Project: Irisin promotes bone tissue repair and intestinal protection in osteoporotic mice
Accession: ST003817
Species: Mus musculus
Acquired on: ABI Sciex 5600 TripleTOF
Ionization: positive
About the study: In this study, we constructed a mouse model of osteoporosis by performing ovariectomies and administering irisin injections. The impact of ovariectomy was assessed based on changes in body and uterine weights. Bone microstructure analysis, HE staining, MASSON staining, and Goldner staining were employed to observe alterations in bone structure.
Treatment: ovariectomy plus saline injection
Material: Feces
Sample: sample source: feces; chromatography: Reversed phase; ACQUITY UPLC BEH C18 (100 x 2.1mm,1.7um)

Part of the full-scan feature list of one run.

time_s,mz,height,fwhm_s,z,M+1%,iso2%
177,397.3063,7.9e5,4,-,-,-
177,421.2059,6.0e5,6,-,-,-
178,183.1017,9.4e5,12,-,-,-
178,201.1123,7.5e5,4,-,-,-
178,282.1340,9.9e5,7,-,-,-
178,309.2174,9.6e5,5,-,-,-
178,342.2025,9.3e5,10,-,-,-
178,218.0768,6.3e5,7,-,-,-
179,355.2329,1.6e6,9,-,-,-
180,174.1125,3.0e6,10,-,-,-
180,207.1017,2.0e6,7,-,-,-
180,263.1392,1.5e6,8,-,-,-
180,161.0961,1.1e6,213,-,-,-
180,265.1050,9.1e5,5,-,-,-
180,771.2126,6.9e5,7,-,-,-
180,225.1124,5.2e6,5,1,13,-
180,179.1068,4.3e6,6,1,9,-
180,243.1229,3.2e6,5,1,12,-
180,165.0911,2.2e6,9,-,-,-
180,377.2154,1.4e6,10,-,-,-
180,151.1117,1.0e6,270,-,-,-
180,263.1282,7.9e5,8,-,-,-
180,161.5517,6.5e5,5,-,-,-
181,229.1436,2.6e6,7,1,13,-
181,186.1126,1.5e6,9,-,-,-
181,477.2711,1.2e6,7,1,23,-
181,219.1543,8.3e5,4,-,-,-
181,260.1858,8.1e5,6,-,-,-
181,268.1659,8.1e5,7,-,-,-
181,283.2018,7.5e5,6,-,-,-
181,210.1489,7.5e5,4,-,-,-
181,430.1759,6.2e5,4,-,-,-
182,178.1591,3.2e6,6,1,13,-
182,637.2870,1.7e6,5,1,43,-
182,421.3066,9.5e5,4,-,-,-
182,211.1565,8.5e5,4,-,-,-
182,335.2331,8.4e5,6,-,-,-
182,202.1514,7.4e5,4,-,-,-
183,180.1020,2.0e6,11,-,-,-
183,157.0860,1.6e6,5,-,-,-
183,110.5219,1.2e6,11,-,-,-
183,460.2542,1.2e6,5,-,-,-
183,148.0518,8.9e5,5,-,-,-
183,270.0425,8.5e5,5,-,-,-
183,266.1389,7.8e5,14,-,-,-
183,175.0966,7.7e5,6,-,-,-
183,123.0805,7.5e5,284,-,-,-
183,452.2391,7.1e5,4,-,-,-
183,407.2397,6.0e5,7,-,-,-
183,291.1957,5.4e6,5,1,17,-
183,201.0960,2.5e6,4,2,19,-
183,327.2170,1.8e6,7,1,23,-
183,155.1067,1.5e6,14,-,-,-
183,385.2200,1.5e6,10,-,-,-
183,345.2275,1.0e6,7,-,-,-
183,129.0911,9.5e5,88,-,-,-
183,316.2121,8.8e5,8,-,-,-
183,417.1571,6.9e5,5,-,-,-
184,141.0546,2.1e6,7,-,-,-
185,162.0550,4.1e6,10,1,8,-
185,252.1596,1.8e6,5,-,-,-
185,202.1227,9.8e5,5,-,-,-
185,148.0757,6.7e5,10,-,-,-
185,416.2859,6.6e5,7,-,-,-
186,165.0547,1.2e6,6,-,-,-
186,211.1438,6.9e5,13,-,-,-
186,147.0440,5.9e5,7,-,-,-
186,140.0706,1.9e6,7,-,-,-
186,245.1862,1.7e6,7,-,-,-
186,257.0898,1.3e6,6,-,-,-
186,168.0656,1.1e6,8,-,-,-
186,227.0916,1.0e6,13,-,-,-
186,186.0437,7.1e5,4,-,-,-
186,224.0377,7.0e5,5,-,-,-
186,266.1080,6.6e5,4,-,-,-
186,187.0630,6.6e5,5,-,-,-
187,399.2595,1.8e6,7,1,15,-
187,421.2412,1.5e6,10,-,-,-
187,207.1381,8.7e5,10,-,-,-
187,270.1338,6.3e5,10,-,-,-
188,269.1749,4.5e6,5,1,15,-
188,239.1643,1.9e6,6,-,-,-
188,284.1495,1.2e6,7,-,-,-
188,292.1909,7.9e5,7,-,-,-
188,330.2640,6.4e5,11,-,-,-
189,430.2439,3.2e6,4,1,25,-
189,267.1593,2.3e6,7,1,15,-
189,203.1432,1.7e6,5,-,-,-
189,159.1168,9.8e5,6,-,-,-
189,131.0856,6.9e5,8,-,-,-
189,222.0762,3.1e6,5,-,-,-
189,341.1023,1.6e6,7,-,-,-
189,307.1654,1.4e6,7,-,-,-
189,110.5219,1.3e6,6,-,-,-
189,413.3016,1.0e6,9,-,-,-
189,246.0800,7.0e5,5,-,-,-
190,134.0601,5.2e6,6,1,10,-
190,289.1550,1.5e6,8,-,-,-
190,301.1437,9.9e5,4,-,-,-
190,270.1702,9.3e5,6,-,-,-
190,291.0979,8.7e5,5,-,-,-
190,331.1180,6.9e5,5,-,-,-
191,303.0428,2.2e6,6,-,-,-
191,208.0970,2.2e6,4,-,-,-
191,149.0597,1.2e6,8,-,-,-
191,293.0879,8.6e5,8,-,-,-
191,261.0085,7.3e5,8,-,-,-
191,262.0166,6.9e5,6,-,-,-
192,214.1075,4.4e6,5,1,13,-
192,168.1019,4.0e6,5,-,-,-
192,465.2673,2.1e6,7,1,24,-
192,443.2856,1.5e6,7,-,-,-
192,460.3119,1.1e6,10,-,-,-
192,411.2855,9.1e5,30,-,-,-
192,363.1917,6.4e5,7,-,-,-
192,319.1655,6.1e5,7,-,-,-
192,225.0758,2.6e6,5,-,-,-
192,207.0653,1.8e6,5,-,-,-
192,437.1707,1.8e6,4,1,32,-
192,557.3433,1.5e6,11,1,30,-
192,120.0445,1.2e6,7,-,-,-
192,153.0546,1.1e6,8,-,-,-
192,144.0388,6.5e5,5,-,-,-
193,273.1235,2.1e6,6,1,20,-
193,355.2229,6.6e5,4,-,-,-
193,258.1338,6.1e5,10,-,-,-
194,232.0970,2.4e6,7,-,-,-
194,365.2538,1.3e6,6,-,-,-
194,176.0707,1.1e6,7,-,-,-
194,279.1706,1.1e6,10,-,-,-
194,305.1167,8.4e5,7,-,-,-
194,342.1553,6.8e5,18,-,-,-
194,225.1233,6.4e5,7,-,-,-
195,236.0555,1.7e6,4,-,-,-
195,110.5219,1.3e6,6,-,-,-
195,279.2070,1.1e6,6,-,-,-
195,255.1592,8.9e5,10,-,-,-
195,273.1697,8.5e5,7,-,-,-
195,237.1486,8.1e5,17,-,-,-
195,183.0653,7.8e5,9,-,-,-
195,186.0913,7.4e5,7,-,-,-
195,198.1125,6.3e5,34,-,-,-
195,393.2750,6.3e5,25,-,-,-
195,237.1962,1.0e6,6,-,-,-
195,278.2116,8.2e5,7,-,-,-
195,333.2064,6.5e5,9,-,-,-
195,197.0808,6.1e5,5,-,-,-
196,395.2909,4.3e6,11,1,23,-
196,286.2378,3.3e6,4,1,17,-
196,509.2937,2.1e6,8,1,22,-
196,504.3382,1.7e6,9,1,28,-
196,247.1079,1.6e6,4,-,-,-
196,487.3116,1.1e6,9,-,-,-
196,349.2486,1.0e6,5,-,-,-
196,311.0915,9.7e5,5,-,-,-
197,289.1647,6.6e6,4,1,14,-
197,249.1487,3.2e6,5,1,15,-
197,253.1435,2.1e6,5,-,-,-
197,303.1704,1.6e6,7,1,24,-
197,311.1468,1.2e6,4,-,-,-
197,273.1600,1.1e6,7,-,-,-
197,271.1541,1.0e6,7,-,-,-
197,466.2915,1.0e6,20,-,-,-
197,156.0767,9.0e5,5,-,-,-
197,231.1381,8.9e5,6,-,-,-
197,235.1329,6.9e5,15,-,-,-
197,184.5726,6.1e5,4,-,-,-
198,374.2439,6.0e6,4,1,23,-
198,206.0813,5.5e6,4,1,11,-
198,184.0969,1.2e6,8,-,-,-
198,133.0648,1.2e6,7,-,-,-
198,285.1481,1.1e6,5,-,-,-
198,316.1393,9.1e5,13,-,-,-
198,385.1429,7.7e5,7,-,-,-
198,475.3378,7.4e5,4,-,-,-
198,215.1279,1.6e6,5,-,-,-
198,207.1856,1.6e6,7,-,-,-
198,443.2181,1.5e6,4,-,-,-
198,202.1075,7.4e5,5,-,-,-
198,437.3013,6.3e5,5,-,-,-
199,468.3072,4.5e6,13,1,23,-
199,281.1175,4.2e6,5,1,19,-
199,548.3643,2.2e6,8,1,30,-
199,299.1280,2.0e6,5,1,18,-
199,553.3194,2.0e6,7,1,25,-
199,365.1961,1.7e6,5,1,27,-
199,99.0141,1.1e6,22,-,-,-
199,531.3380,1.0e6,7,-,-,-
199,226.1075,1.0e6,11,-,-,-
199,281.0811,9.8e5,4,-,-,-
199,259.1906,7.7e5,4,-,-,-
199,321.1446,7.2e5,13,-,-,-
199,334.1651,7.1e5,6,-,-,-
199,198.5595,6.2e5,4,-,-,-
199,241.1798,6.2e5,7,-,-,-
200,377.2799,7.3e5,7,-,-,-
200,409.3063,6.5e5,8,-,-,-
201,241.1436,2.8e6,5,-,-,-
201,347.2223,8.6e5,4,-,-,-
201,241.1700,8.3e5,5,-,-,-
